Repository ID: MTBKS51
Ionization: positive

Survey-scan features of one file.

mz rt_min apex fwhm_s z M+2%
610.627 17.73 1.1e2 26 - -
493.444 17.73 1.1e2 10 - -
541.455 17.73 1.1e2 3 - -
650.659 17.73 1.1e2 10 - -
644.613 17.73 9.7e1 6 - -
657.562 17.73 9.3e1 3 - -
525.518 17.73 9.1e1 4 - -
481.449 17.73 8.7e1 5 - -
395.339 17.73 8.2e1 19 - -
450.403 17.73 7.9e1 11 - -
553.457 17.73 7.6e1 4 - -
688.672 17.73 7.5e1 10 - -
686.556 17.73 7.1e1 4 - -
652.679 17.73 7.0e1 12 - -
696.605 17.73 6.2e1 11 - -
420.354 17.73 5.2e1 5 - -
419.337 17.74 1.2e2 9 - -
479.431 17.74 1.1e2 4 - -
523.498 17.74 1.1e2 4 - -
493.450 17.74 1.1e2 5 - -
461.385 17.74 1.0e2 25 - -
423.359 17.74 8.0e1 5 - -
733.577 17.74 5.9e1 4 - -
460.379 17.74 5.3e1 3 - -
745.598 17.74 5.3e1 4 - -
381.326 17.74 4.9e1 9 - -
430.336 17.74 4.3e1 7 - -
373.235 17.74 3.4e1 4 - -
545.476 17.75 1.2e2 7 - -
585.491 17.75 1.2e2 9 - -
452.405 17.75 1.1e2 7 - -
597.511 17.75 1.1e2 9 - -
569.490 17.75 1.0e2 6 - -
568.578 17.75 1.0e2 6 - -
577.544 17.75 9.3e1 5 - -
439.394 17.75 9.2e1 4 - -
322.298 17.75 7.7e1 9 - -
395.345 17.75 7.7e1 6 - -
742.637 17.75 7.4e1 10 - -
393.324 17.75 7.3e1 7 - -
595.492 17.75 6.8e1 4 - -
533.375 17.75 6.4e1 3 - -
368.310 17.75 6.0e1 4 - -
688.528 17.75 4.6e1 5 - -
743.598 17.75 4.1e1 4 - -
795.561 17.75 4.1e1 13 - -
563.529 17.76 1.2e2 4 - -
559.500 17.76 1.1e2 5 - -
480.443 17.76 1.1e2 7 - -
515.433 17.76 1.0e2 18 - -
504.449 17.76 9.9e1 17 - -
435.366 17.76 8.3e1 7 - -
663.478 17.76 8.1e1 5 - -
701.553 17.76 7.6e1 4 - -
450.395 17.76 7.0e1 4 - -
417.322 17.76 6.4e1 3 - -
747.578 17.76 6.0e1 8 - -
525.416 17.76 5.6e1 6 - -
666.693 17.76 5.6e1 6 - -
713.592 17.76 5.4e1 3 - -
359.245 17.76 4.6e1 4 - -
403.314 17.76 3.7e1 6 - -
499.410 17.77 1.1e2 21 - -
449.386 17.77 1.1e2 27 - -
478.430 17.77 1.0e2 11 - -
453.415 17.77 9.8e1 24 - -
476.417 17.77 8.4e1 6 - -
433.355 17.77 7.9e1 9 - -
488.404 17.77 7.3e1 11 - -
327.248 17.77 4.3e1 4 - -
489.415 17.78 1.2e2 6 - -
530.457 17.78 1.1e2 3 - -
605.580 17.78 9.1e1 4 - -
397.349 17.78 8.9e1 5 - -
409.358 17.78 8.8e1 5 - -
540.452 17.78 8.4e1 4 - -
645.527 17.78 8.2e1 4 - -
655.557 17.78 8.1e1 5 - -
686.210 17.78 6.4e1 7 - -
405.324 17.78 6.3e1 10 - -
761.595 17.78 5.4e1 13 - -
756.640 17.78 4.9e1 4 - -
338.343 17.78 4.5e1 5 - -
555.579 17.78 3.9e1 7 - -
377.313 17.78 3.7e1 3 - -
421.357 17.78 1.0e2 11 - -
554.559 17.78 8.9e1 7 - -
716.572 17.79 6.6e1 5 - -
702.707 17.79 4.1e1 9 - -
646.624 17.80 1.1e2 2 - -
624.656 17.80 1.0e2 4 - -
649.647 17.80 7.8e1 5 - -
587.686 17.81 1.1e2 2 - -
706.595 17.81 1.0e2 3 - -
559.691 17.81 6.9e1 3 - -
422.807 17.82 9.6e1 2 - -
103.013 17.82 7.6e1 2 - -
137.971 17.83 6.7e1 5 - -
248.858 17.84 3.3e1 4 - -
282.914 17.85 4.0e1 6 - -
279.864 17.86 6.0e1 2 - -
140.997 17.86 3.8e1 5 - -
171.994 17.87 1.0e2 6 - -
326.888 17.87 7.0e1 3 - -
102.017 17.87 5.6e1 17 - -
330.881 17.87 5.1e1 5 - -
163.997 17.88 6.4e1 8 - -
194.980 17.88 5.1e1 8 - -
398.764 17.88 4.8e1 5 - -
123.959 17.89 7.5e1 6 - -
105.966 17.89 7.1e1 7 - -
140.962 17.89 5.9e1 13 - -
291.863 17.89 5.4e1 4 - -
173.977 17.89 5.0e1 3 - -
421.801 17.89 3.7e1 2 - -
451.791 17.89 3.1e1 4 - -
130.012 17.89 9.3e1 12 - -
110.523 17.89 8.2e1 14 - -
305.883 17.89 7.5e1 6 - -
301.891 17.89 5.1e1 4 - -
124.962 17.89 4.2e1 14 - -
152.960 17.90 5.5e1 8 - -
420.795 17.90 4.3e1 4 - -
176.977 17.90 4.2e1 6 - -
230.881 17.90 3.6e1 4 - -
156.973 17.91 9.0e1 6 - -
169.982 17.92 1.1e2 13 - -
156.975 17.92 8.3e1 14 - -
200.997 17.92 5.4e1 4 - -
109.023 17.92 3.7e1 14 - -
421.793 17.92 3.3e1 3 - -
153.002 17.93 5.6e1 13 - -
262.875 17.93 3.9e1 4 - -
313.912 17.93 3.3e1 4 - -
509.714 17.93 3.2e1 5 - -
147.972 17.95 1.1e2 14 - -
256.879 17.95 8.3e1 9 - -
155.990 17.95 7.0e1 7 - -
180.995 17.95 5.8e1 12 - -
263.870 17.95 5.7e1 10 - -
201.002 17.95 5.5e1 13 - -
406.790 17.95 5.2e1 6 - -
525.719 17.95 3.5e1 6 - -
254.865 17.95 8.1e1 9 - -
288.892 17.95 6.5e1 9 - -
126.968 17.95 6.3e1 10 - -
305.888 17.95 5.9e1 5 - -
512.827 17.95 3.2e1 7 - -
137.971 17.95 3.1e1 6 - -
254.861 17.96 7.9e1 3 - -
155.994 17.96 6.2e1 5 - -
199.989 17.96 4.2e1 6 - -
241.890 17.97 5.5e1 5 - -
230.886 17.97 3.8e1 3 - -
481.726 17.97 3.7e1 9 - -
114.969 17.98 1.2e2 22 - -
183.988 17.98 7.0e1 8 - -
453.785 17.98 5.9e1 5 - -
301.900 17.98 4.1e1 3 - -
286.890 18.00 3.1e1 4 - -
300.903 18.00 7.9e1 4 - -
158.005 18.00 7.8e1 25 - -
139.001 18.00 4.0e1 6 - -
480.724 18.01 7.0e1 11 - -
112.961 18.01 4.3e1 4 - -
286.894 18.01 4.1e1 4 - -
361.803 18.01 3.6e1 14 - -
597.650 18.01 3.5e1 11 - -
271.893 18.01 3.5e1 3 - -
285.894 18.02 7.9e1 6 - -
318.798 18.02 7.0e1 7 - -
276.899 18.02 6.6e1 14 - -
260.881 18.02 5.3e1 4 - -
404.815 18.02 4.1e1 6 - -
361.797 18.02 3.9e1 5 - -
259.895 18.03 1.1e2 13 - -
244.875 18.03 4.5e1 11 - -
131.975 18.03 3.8e1 17 - -
263.874 18.04 6.8e1 12 - -
509.729 18.04 4.3e1 10 - -
406.796 18.04 3.7e1 4 - -
137.974 18.04 3.3e1 4 - -
404.808 18.05 3.3e1 3 - -
318.802 18.06 6.5e1 7 - -
254.860 18.06 4.9e1 3 - -
141.000 18.06 3.1e1 10 - -
288.893 18.08 4.7e1 6 - -
112.963 18.09 5.1e1 6 - -
143.966 18.10 6.7e1 16 - -
247.945 18.10 5.2e1 7 - -
125.965 18.10 3.4e1 4 - -
130.011 18.11 3.5e1 12 - -
140.960 18.12 4.6e1 9 - -
256.877 18.13 4.8e1 4 - -
256.887 18.18 3.6e1 4 - -
112.962 18.20 3.2e1 6 - -
276.900 18.22 3.1e1 12 - -
363.799 18.31 3.1e1 4 - -
154.971 18.34 4.1e1 3 - -
143.964 18.35 6.0e1 19 - -
159.970 18.38 5.2e1 7 - -
146.944 18.39 3.2e1 5 - -
115.969 18.41 3.2e1 10 - -
145.934 18.44 5.0e1 13 - -
146.940 18.47 3.8e1 8 - -
143.964 18.48 6.2e1 13 - -
246.865 18.48 5.3e1 4 - -
159.967 18.50 4.1e1 5 - -
182.978 18.55 4.3e1 9 - -
117.939 18.56 4.6e1 23 - -
159.971 18.57 3.9e1 11 - -
246.865 18.64 4.9e1 8 - -
117.938 18.66 5.4e1 14 - -
163.947 18.66 3.2e1 10 - -
146.941 18.68 5.9e1 23 - -
145.939 18.68 5.7e1 9 - -
158.006 18.69 3.3e1 15 - -
186.962 18.70 3.7e1 27 - -
139.970 18.74 3.4e1 4 - -
246.869 18.74 3.0e1 3 - -
145.931 18.76 3.8e1 4 - -
159.967 18.77 3.3e1 10 - -
128.955 18.85 5.3e1 6 - -
182.966 18.85 3.0e1 5 - -
143.963 18.87 6.7e1 26 - -
107.954 18.87 4.5e1 18 - -
139.971 18.90 4.4e1 6 - -
145.938 18.93 6.5e1 7 - -
163.946 19.01 3.9e1 10 - -
146.940 19.04 5.0e1 13 - -
145.933 19.06 5.6e1 8 - -
128.953 19.13 5.9e1 31 - -
146.943 19.17 5.0e1 12 - -
130.972 19.26 5.1e1 5 - -
128.955 19.30 6.0e1 13 - -
163.944 19.31 4.0e1 16 - -
149.960 19.31 3.6e1 5 - -
146.940 19.31 4.9e1 14 - -
186.965 19.32 3.7e1 10 - -
163.943 19.37 3.6e1 6 - -
